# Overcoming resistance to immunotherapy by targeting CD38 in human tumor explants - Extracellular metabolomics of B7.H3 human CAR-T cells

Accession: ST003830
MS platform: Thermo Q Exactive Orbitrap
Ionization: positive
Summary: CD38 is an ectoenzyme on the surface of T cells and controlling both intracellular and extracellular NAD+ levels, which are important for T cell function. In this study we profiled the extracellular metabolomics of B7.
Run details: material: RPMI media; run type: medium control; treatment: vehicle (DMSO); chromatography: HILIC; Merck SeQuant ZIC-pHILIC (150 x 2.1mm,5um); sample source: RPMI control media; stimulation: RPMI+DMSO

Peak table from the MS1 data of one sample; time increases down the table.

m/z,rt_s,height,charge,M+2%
194.104,21,1.4e6,-,-
144.077,21,1.3e6,-,-
153.077,21,1.3e6,-,-
208.120,21,1.3e6,-,-
165.077,21,1.2e6,-,-
87.055,21,1.2e6,-,-
183.088,21,1.2e6,-,-
123.067,21,1.2e6,-,-
138.103,21,1.2e6,-,-
165.114,21,1.1e6,-,-
142.061,21,1.1e6,-,-
209.104,21,1.1e6,-,-
220.119,21,1.1e6,-,-
184.108,21,1.1e6,-,-
183.124,21,1.1e6,-,-
168.077,21,1.0e6,-,-
206.104,21,1.0e6,-,-
143.082,21,1.0e6,-,-
164.093,21,1.0e6,-,-
175.098,21,9.8e5,-,-
100.051,21,9.7e5,-,-
182.093,21,9.7e5,-,-
129.066,21,9.7e5,-,-
195.088,21,9.6e5,-,-
178.109,21,9.5e5,-,-
195.124,21,9.2e5,-,-
153.114,21,9.2e5,-,-
185.104,21,9.1e5,-,-
171.088,21,9.1e5,-,-
150.103,21,9.1e5,-,-
146.093,21,9.1e5,-,-
211.119,21,9.0e5,-,-
111.092,21,9.0e5,-,-
75.055,21,9.0e5,-,-
172.108,21,8.9e5,-,-
177.114,21,8.7e5,-,-
191.093,21,8.6e5,-,-
99.092,21,8.6e5,-,-
84.056,21,8.2e5,-,-
202.109,21,8.1e5,-,-
199.119,21,8.1e5,-,-
129.102,21,8.1e5,-,-
141.066,21,8.0e5,-,-
217.120,21,8.0e5,-,-
205.109,21,7.9e5,-,-
156.113,21,7.8e5,-,-
100.087,21,7.8e5,-,-
176.093,21,7.5e5,-,-
236.114,21,7.4e5,-,-
180.088,21,7.2e5,-,-
196.120,21,7.1e5,-,-
114.103,21,7.1e5,-,-
130.061,21,6.9e5,-,-
224.114,21,6.8e5,-,-
222.135,21,6.8e5,-,-
218.104,21,6.8e5,-,-
232.119,21,6.7e5,-,-
182.104,21,6.7e5,-,-
223.119,21,6.7e5,-,-
212.114,21,6.7e5,-,-
174.088,21,6.6e5,-,-
186.088,21,6.6e5,-,-
198.099,21,6.5e5,-,-
180.113,21,6.5e5,-,-
238.130,21,6.4e5,-,-
124.051,21,6.4e5,-,-
234.135,21,6.4e5,-,-
210.099,21,6.3e5,-,-
192.125,21,6.1e5,-,-
127.050,21,6.0e5,-,-
113.082,21,6.0e5,-,-
178.098,21,5.9e5,-,-
173.103,21,5.8e5,-,-
204.125,21,5.8e5,-,-
132.077,21,5.6e5,-,-
196.108,21,5.6e5,-,-
222.099,21,5.6e5,-,-
247.130,21,5.5e5,-,-
192.088,21,5.3e5,-,-
157.109,21,5.3e5,-,-
109.076,21,5.3e5,-,-
169.072,21,5.2e5,-,-
161.082,21,5.2e5,-,-
200.103,21,5.1e5,-,-
139.062,21,5.0e5,-,-
233.115,21,5.0e5,-,-
225.135,21,5.0e5,-,-
250.130,21,4.9e5,-,-
115.050,21,4.8e5,-,-
85.040,21,4.7e5,-,-
88.051,21,4.7e5,-,-
181.072,21,4.6e5,-,-
225.098,21,4.6e5,-,-
189.114,21,4.6e5,-,-
180.077,21,4.5e5,-,-
216.124,21,4.5e5,-,-
221.104,21,4.5e5,-,-
186.124,21,4.4e5,-,-
154.061,21,4.4e5,-,-
166.109,21,4.4e5,-,-
